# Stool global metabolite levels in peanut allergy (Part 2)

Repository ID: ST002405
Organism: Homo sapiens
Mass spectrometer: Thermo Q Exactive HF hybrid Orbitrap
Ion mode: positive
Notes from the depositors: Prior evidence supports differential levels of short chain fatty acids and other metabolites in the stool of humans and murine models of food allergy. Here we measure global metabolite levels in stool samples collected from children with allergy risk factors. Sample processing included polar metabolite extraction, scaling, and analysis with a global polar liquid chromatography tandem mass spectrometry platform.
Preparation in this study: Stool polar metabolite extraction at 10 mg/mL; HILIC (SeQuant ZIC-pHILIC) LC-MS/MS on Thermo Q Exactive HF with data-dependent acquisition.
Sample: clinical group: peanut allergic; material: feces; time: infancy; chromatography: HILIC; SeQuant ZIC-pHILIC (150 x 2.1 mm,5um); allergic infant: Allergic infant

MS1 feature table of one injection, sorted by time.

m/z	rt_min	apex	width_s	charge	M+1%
89.1079	9.64	3.7e5	43	-	-
261.0956	9.64	3.3e5	18	-	-
245.0645	9.64	2.2e5	27	-	-
177.0875	9.64	1.9e5	10	-	-
314.1460	9.64	1.6e5	12	-	-
314.1431	9.64	1.5e5	22	-	-
147.0444	9.64	1.4e5	13	-	-
103.0330	9.64	1.2e5	16	-	-
191.1057	9.64	1.2e5	8	-	-
145.1002	9.64	1.0e5	11	-	-
91.0548	9.64	9.8e4	15	-	-
183.1133	9.64	9.0e4	10	-	-
95.0497	9.64	9.0e4	14	-	-
217.1555	9.66	4.6e5	17	-	-
139.0183	9.66	3.3e5	22	-	-
214.0720	9.66	3.0e5	13	-	-
277.0901	9.66	2.8e5	17	-	-
288.2017	9.66	2.6e5	24	-	-
260.0751	9.66	2.0e5	9	-	-
147.0769	9.66	1.9e5	6	-	-
403.1687	9.66	1.5e5	16	-	-
245.1597	9.66	1.1e5	19	-	-
257.0641	9.66	8.8e4	8	-	-
261.0980	9.68	3.2e5	22	1	10
234.0782	9.68	1.7e5	21	-	-
260.0777	9.68	1.4e5	12	-	-
251.1306	9.68	1.2e5	13	-	-
296.1326	9.68	9.5e4	20	-	-
114.0919	9.72	6.6e5	30	-	-
264.1428	9.72	5.1e5	16	1	18
264.1451	9.72	5.1e5	15	1	18
134.1090	9.72	4.9e5	18	-	-
258.1436	9.72	3.3e5	18	-	-
288.2043	9.72	2.0e5	18	-	-
275.0941	9.72	1.6e5	16	-	-
197.0850	9.72	1.6e5	8	-	-
313.1311	9.72	1.6e5	24	-	-
276.1092	9.72	1.5e5	16	-	-
256.1543	9.72	1.3e5	13	-	-
307.0907	9.72	1.3e5	17	-	-
307.0939	9.72	1.3e5	14	-	-
172.0972	9.72	1.2e5	18	-	-
538.1724	9.72	1.1e5	15	-	-
242.1123	9.72	1.0e5	11	-	-
260.1957	9.74	4.4e5	21	-	-
169.0975	9.74	3.4e5	33	-	-
325.0509	9.74	2.9e5	13	-	-
258.1460	9.74	2.9e5	16	-	-
191.1472	9.74	2.7e5	13	-	-
214.0702	9.74	2.4e5	14	-	-
194.1030	9.74	1.7e5	19	-	-
125.0429	9.74	1.6e5	19	-	-
114.0555	9.74	1.6e5	14	-	-
238.0930	9.74	1.6e5	17	-	-
115.0396	9.74	1.5e5	8	-	-
277.0930	9.74	1.5e5	15	-	-
156.0634	9.74	1.4e5	7	-	-
245.1620	9.74	1.3e5	10	-	-
97.0291	9.74	1.1e5	12	-	-
230.1511	9.74	1.0e5	13	-	-
367.1691	9.74	9.8e4	8	-	-
343.1407	9.74	9.5e4	21	-	-
242.1144	9.74	8.8e4	13	-	-
134.0648	9.74	8.7e4	10	-	-
138.0552	9.77	6.1e5	16	-	-
135.1018	9.77	5.5e5	41	-	-
178.1077	9.77	2.2e5	25	-	-
160.0605	9.77	1.9e5	5	-	-
244.1304	9.77	1.9e5	11	-	-
146.9807	9.77	1.8e5	16	-	-
161.0448	9.77	1.3e5	10	-	-
403.1732	9.77	1.2e5	21	-	-
229.0918	9.77	1.2e5	13	-	-
133.7131	9.77	1.2e5	11	-	-
142.0865	9.77	1.2e5	16	-	-
164.0672	9.77	1.2e5	21	-	-
134.4511	9.77	1.1e5	8	-	-
260.1979	9.80	5.2e5	20	1	13
144.0659	9.80	4.3e5	21	-	-
220.1171	9.80	3.7e5	25	-	-
143.0343	9.80	3.4e5	12	-	-
325.0536	9.80	2.5e5	13	-	-
238.0912	9.80	2.1e5	20	-	-
318.1641	9.80	2.0e5	10	-	-
155.0107	9.80	1.8e5	13	-	-
538.1776	9.80	1.3e5	13	-	-
244.1280	9.80	1.2e5	16	-	-
242.1246	9.80	1.1e5	12	-	-
247.0782	9.80	9.7e4	12	-	-
270.1187	9.80	9.7e4	26	-	-
342.1169	9.80	8.8e4	18	-	-
134.0540	9.82	4.1e5	8	-	-
134.1099	9.82	4.0e5	17	-	-
87.0445	9.82	1.8e5	7	-	-
135.0787	9.82	1.8e5	13	-	-
241.0806	9.82	1.6e5	12	-	-
276.1062	9.82	1.5e5	16	-	-
348.0966	9.82	1.3e5	24	-	-
252.6419	9.82	9.3e4	15	-	-
308.1322	9.85	2.8e5	13	-	-
241.0828	9.85	2.6e5	13	-	-
161.0922	9.85	2.3e5	8	-	-
245.1118	9.85	1.9e5	17	-	-
90.0920	9.85	1.4e5	13	-	-
126.0554	9.85	1.3e5	13	-	-
301.1393	9.85	1.1e5	11	-	-
242.1223	9.85	1.1e5	15	-	-
105.0428	9.85	1.1e5	12	-	-
262.0915	9.85	1.0e5	24	-	-
160.0609	9.88	5.8e5	11	-	-
344.0893	9.88	4.9e5	11	-	-
344.0930	9.88	3.7e5	11	-	-
349.1088	9.88	2.1e5	42	-	-
223.0997	9.88	2.1e5	26	-	-
240.1089	9.88	2.1e5	22	-	-
233.1143	9.88	2.1e5	17	-	-
245.1144	9.88	2.0e5	17	-	-
317.2167	9.88	2.0e5	34	-	-
188.0914	9.88	1.6e5	8	-	-
146.6701	9.88	1.5e5	16	-	-
211.0196	9.88	1.5e5	22	-	-
116.0488	9.88	1.4e5	10	-	-
235.0910	9.88	1.2e5	12	-	-
257.0639	9.88	1.1e5	7	-	-
279.1000	9.88	1.1e5	14	-	-
202.1075	9.88	1.0e5	12	-	-
384.1882	9.88	9.7e4	7	-	-
162.1498	9.88	8.8e4	8	-	-
308.1354	9.91	3.5e5	18	-	-
146.0534	9.91	3.3e5	10	-	-
146.1804	9.91	2.6e5	10	-	-
146.0952	9.91	2.5e5	22	-	-
165.0551	9.91	2.4e5	10	-	-
396.1881	9.91	2.2e5	8	-	-
247.0565	9.91	2.0e5	11	-	-
245.0619	9.91	1.9e5	26	-	-
247.1300	9.91	1.6e5	20	-	-
344.1565	9.91	1.5e5	12	-	-
184.0816	9.91	1.4e5	13	-	-
193.0706	9.91	1.4e5	6	-	-
231.1346	9.91	1.1e5	11	-	-
145.6986	9.93	5.6e5	17	-	-
146.5376	9.93	5.0e5	13	-	-
189.0373	9.93	4.8e5	10	-	-
261.0567	9.93	4.7e5	16	-	-
256.1037	9.93	4.1e5	14	-	-
203.1033	9.93	4.0e5	16	-	-
307.1484	9.93	3.1e5	13	-	-
190.0711	9.93	2.8e5	17	-	-
317.2198	9.93	2.5e5	35	-	-
247.0589	9.93	2.2e5	12	-	-
217.1191	9.93	2.1e5	13	-	-
234.0765	9.93	1.9e5	13	-	-
233.0642	9.93	1.9e5	21	-	-
146.0927	9.93	1.9e5	16	-	-
146.0907	9.93	1.8e5	11	-	-
146.0716	9.93	1.8e5	11	-	-
146.1426	9.93	1.8e5	16	-	-
143.0453	9.93	1.8e5	12	-	-
247.1276	9.93	1.6e5	13	-	-
146.1448	9.93	1.5e5	19	-	-
159.1130	9.93	1.5e5	16	-	-
146.1611	9.93	1.4e5	13	-	-
168.0656	9.93	1.4e5	11	-	-
247.0795	9.93	1.4e5	11	-	-
145.8751	9.93	1.2e5	14	-	-
256.1013	9.96	5.8e5	16	-	-
261.0591	9.96	4.9e5	15	-	-
190.0719	9.96	4.1e5	8	-	-
146.1385	9.96	3.9e5	16	-	-
171.1132	9.96	3.9e5	23	-	-
123.0445	9.96	3.7e5	11	-	-
203.1016	9.96	3.6e5	10	-	-
146.0991	9.96	3.4e5	14	-	-
203.0518	9.96	3.0e5	8	-	-
205.1178	9.96	2.8e5	10	-	-
210.0977	9.96	2.6e5	11	-	-
218.1134	9.96	2.6e5	13	-	-
128.0706	9.96	2.2e5	11	-	-
406.1301	9.96	2.2e5	17	-	-
152.1285	9.96	2.1e5	33	-	-
217.1173	9.96	2.0e5	16	-	-
150.0585	9.96	1.9e5	19	-	-
240.1065	9.96	1.8e5	26	-	-
321.1159	9.96	1.5e5	7	-	-
213.1239	9.96	1.4e5	13	-	-
263.0734	9.96	1.4e5	8	-	-
146.1637	9.96	1.3e5	16	-	-
314.0860	9.99	4.6e5	29	-	-
231.1458	9.99	3.6e5	18	-	-
145.7314	9.99	3.5e5	17	-	-
318.1661	9.99	3.4e5	21	-	-
146.5055	9.99	3.2e5	17	-	-
149.0269	9.99	2.8e5	9	-	-
175.0799	9.99	2.8e5	11	-	-
211.0181	9.99	1.7e5	13	-	-
172.0673	10.02	5.4e5	13	-	-
176.1110	10.02	2.7e5	14	-	-
128.0712	10.02	2.1e5	21	-	-
396.1846	10.02	1.9e5	13	-	-
164.0671	10.02	1.7e5	30	-	-
406.1341	10.02	1.6e5	11	-	-
233.1122	10.02	1.4e5	20	-	-
146.1815	10.04	4.6e5	16	-	-
314.0833	10.04	4.3e5	35	-	-
282.1198	10.04	3.9e5	23	1	15
231.1443	10.04	3.2e5	19	-	-
144.9827	10.04	3.2e5	13	-	-
213.0976	10.04	3.1e5	19	-	-
163.1331	10.04	2.5e5	23	-	-
188.0357	10.04	2.2e5	11	-	-
309.1279	10.04	2.1e5	14	-	-
218.1141	10.04	2.0e5	10	-	-
384.1484	10.04	1.8e5	14	-	-
344.1535	10.04	1.7e5	34	-	-
339.1385	10.04	1.5e5	14	-	-
220.0810	10.04	1.5e5	23	-	-
351.1277	10.04	1.2e5	15	-	-
171.1132	10.06	3.4e5	35	-	-
236.1139	10.06	2.0e5	21	-	-
297.1047	10.06	1.6e5	13	-	-
99.0445	10.06	1.2e5	14	-	-
147.0224	10.09	6.3e5	13	-	-
311.1220	10.09	4.5e5	14	-	-
274.1857	10.09	4.3e5	14	-	-
311.1249	10.09	4.2e5	15	-	-
282.1174	10.09	4.0e5	18	-	-
139.0183	10.09	3.3e5	60	-	-
236.1116	10.09	2.6e5	20	-	-
135.0555	10.09	2.3e5	15	-	-
149.0269	10.09	2.0e5	5	-	-
303.1562	10.09	1.8e5	13	-	-
349.1119	10.09	1.5e5	8	-	-
325.1599	10.09	1.2e5	7	-	-
150.0587	10.09	1.2e5	26	-	-
97.9920	10.09	1.1e5	6	-	-
248.1234	10.09	1.0e5	7	-	-
204.1391	10.11	6.1e5	14	1	10
220.1188	10.11	4.5e5	40	-	-
204.0323	10.11	3.6e5	6	-	-
274.1883	10.11	3.5e5	18	-	-
104.0901	10.11	3.2e5	7	-	-
163.0604	10.11	3.1e5	11	-	-
246.1093	10.11	3.0e5	17	-	-
382.1690	10.11	2.9e5	13	-	-
198.0974	10.11	2.3e5	14	-	-
217.1538	10.11	2.1e5	9	-	-
193.0897	10.11	1.8e5	20	-	-
330.1407	10.11	1.6e5	15	-	-
114.0551	10.11	1.5e5	15	-	-
190.1189	10.11	1.5e5	15	-	-
112.0399	10.11	1.5e5	10	-	-
386.1638	10.11	1.4e5	15	-	-
300.1080	10.11	1.2e5	23	-	-
204.7812	10.11	1.2e5	6	-	-
100.1125	10.11	1.1e5	10	-	-
457.7358	10.11	1.1e5	6	-	-
160.1084	10.11	1.1e5	13	-	-
180.1594	10.11	9.9e4	13	-	-
246.1072	10.14	2.7e5	17	-	-
303.1531	10.14	1.4e5	13	-	-
382.1725	10.14	1.4e5	14	-	-
347.2272	10.14	1.3e5	15	-	-
158.1541	10.14	9.1e4	7	-	-
158.0814	10.17	3.6e5	21	-	-
194.1028	10.17	2.0e5	24	-	-
104.0513	10.17	2.0e5	10	-	-
171.1496	10.17	1.8e5	23	-	-
112.0396	10.17	1.8e5	14	-	-
283.0885	10.17	1.6e5	17	-	-
246.1324	10.17	1.3e5	12	-	-
246.0964	10.17	1.0e5	15	-	-
207.1062	10.17	1.0e5	6	-	-
291.1199	10.17	9.3e4	13	-	-
158.0928	10.17	9.0e4	6	-	-
219.0971	10.17	9.0e4	11	-	-
252.1065	10.19	4.1e5	43	-	-
182.0819	10.19	3.0e5	9	-	-
264.1063	10.19	2.8e5	18	1	12
217.1552	10.19	2.5e5	11	-	-
364.1696	10.19	2.2e5	8	-	-
319.1491	10.19	2.0e5	13	-	-
283.0914	10.19	1.6e5	11	-	-
569.1666	10.19	1.6e5	21	-	-
105.0681	10.19	1.5e5	9	-	-
244.1166	10.19	1.2e5	18	-	-
203.3953	10.19	1.2e5	11	-	-
291.1165	10.19	1.1e5	12	-	-
204.7821	10.19	1.1e5	9	-	-
270.1188	10.19	1.0e5	7	-	-
201.6268	10.19	1.0e5	16	-	-
344.1566	10.19	9.3e4	22	-	-
204.1404	10.21	5.5e5	15	1	11
204.0358	10.21	3.6e5	8	-	-
232.1188	10.21	2.9e5	15	-	-
232.1167	10.21	2.7e5	17	-	-
216.0859	10.21	1.8e5	22	-	-
145.0979	10.21	1.7e5	15	-	-
244.1191	10.21	1.4e5	16	-	-
378.1375	10.21	1.1e5	10	-	-
246.1349	10.21	1.1e5	12	-	-
231.0984	10.21	9.8e4	8	-	-
203.9821	10.21	9.5e4	14	-	-
307.1485	10.23	6.3e5	9	1	14
186.0767	10.23	3.1e5	27	-	-
264.1089	10.23	2.7e5	22	1	13
275.1334	10.23	2.4e5	21	-	-
84.0450	10.23	2.2e5	12	-	-
246.1809	10.23	1.7e5	18	-	-
378.1413	10.23	1.3e5	12	-	-
143.0820	10.23	1.3e5	9	-	-
364.1726	10.23	1.2e5	10	-	-
262.1102	10.23	1.2e5	12	-	-
268.0292	10.23	1.0e5	8	-	-
398.1638	10.23	9.8e4	18	-	-
202.2282	10.23	9.4e4	13	-	-
319.1527	10.23	9.2e4	12	-	-
312.1299	10.26	4.1e5	31	-	-
204.1419	10.26	3.6e5	11	-	-
274.0932	10.26	2.8e5	21	-	-
298.1117	10.26	2.7e5	23	-	-
163.1332	10.26	2.3e5	6	-	-
181.0608	10.26	2.2e5	12	-	-
214.0900	10.26	2.0e5	25	-	-
278.1247	10.26	1.4e5	27	-	-
275.1361	10.26	1.4e5	16	-	-
297.0564	10.26	1.1e5	18	-	-
123.0406	10.26	1.1e5	18	-	-
207.1050	10.26	1.0e5	13	-	-
303.0670	10.28	1.9e5	22	-	-
384.1518	10.28	1.2e5	16	-	-
130.0868	10.30	3.6e5	15	-	-
265.1017	10.30	2.3e5	19	-	-
181.0614	10.30	1.9e5	13	-	-
386.1679	10.30	1.2e5	15	-	-
246.1823	10.30	1.2e5	12	-	-
214.0700	10.30	9.9e4	16	-	-
297.0596	10.30	9.3e4	18	-	-
168.0771	10.32	5.3e5	11	-	-
274.0907	10.32	3.8e5	15	1	9
265.1041	10.32	2.3e5	16	-	-
174.0768	10.32	2.1e5	8	-	-
314.0858	10.32	2.1e5	15	-	-
266.0706	10.32	9.9e4	8	-	-
298.1145	10.34	2.4e5	21	-	-
171.0656	10.34	2.1e5	14	-	-
303.0701	10.34	1.5e5	28	-	-
569.1722	10.34	1.2e5	21	-	-
207.1059	10.34	1.1e5	8	-	-
230.1143	10.34	9.1e4	15	-	-
247.1297	10.36	4.7e5	21	-	-
247.1279	10.36	4.1e5	15	-	-
214.0717	10.36	9.3e4	25	-	-
280.1036	10.39	4.7e5	17	1	10
280.1014	10.39	4.4e5	17	1	10
190.1079	10.39	2.8e5	19	-	-
205.0820	10.39	1.9e5	8	-	-
285.0594	10.39	1.7e5	18	-	-
129.0551	10.39	1.6e5	9	-	-
275.0753	10.39	1.2e5	43	-	-
147.0657	10.39	1.0e5	22	-	-
258.1172	10.39	9.2e4	32	-	-
285.0565	10.41	1.8e5	13	-	-
332.0934	10.46	2.6e5	16	1	18
200.0923	10.46	2.2e5	17	-	-
181.0896	10.46	1.3e5	15	-	-
379.1800	10.46	1.3e5	16	-	-
256.0913	10.46	1.0e5	18	-	-
247.0803	10.46	9.4e4	23	-	-
169.0975	10.49	3.8e5	58	-	-
332.0967	10.49	2.5e5	17	1	18
358.1322	10.49	2.2e5	22	-	-
165.0763	10.49	1.7e5	17	-	-
379.1843	10.49	1.7e5	13	-	-
171.1497	10.49	1.7e5	34	-	-
262.1297	10.49	1.6e5	20	-	-
288.1257	10.49	1.5e5	19	-	-
262.1271	10.49	1.4e5	19	-	-
114.0555	10.49	1.3e5	29	-	-
176.1351	10.49	1.1e5	9	-	-
256.0939	10.49	1.0e5	18	-	-
346.1993	10.49	9.8e4	18	-	-
144.0660	10.51	3.7e5	16	-	-
358.1360	10.51	2.1e5	20	-	-
175.1087	10.51	1.4e5	11	-	-
245.0646	10.51	1.3e5	13	-	-
130.0505	10.51	1.3e5	5	-	-
243.0463	10.51	1.1e5	11	-	-
247.0915	10.53	3.2e5	10	-	-
214.0911	10.53	2.9e5	57	-	-
205.0908	10.53	1.8e5	13	-	-
304.1518	10.53	1.3e5	17	-	-
243.0490	10.53	1.3e5	13	-	-
111.0446	10.53	9.0e4	23	-	-
248.1134	10.55	5.9e5	12	1	9
144.9826	10.55	5.5e5	34	-	-
220.0821	10.55	3.5e5	14	-	-
216.0871	10.55	2.9e5	20	-	-
91.0589	10.55	1.7e5	11	-	-
188.0923	10.55	1.5e5	25	-	-
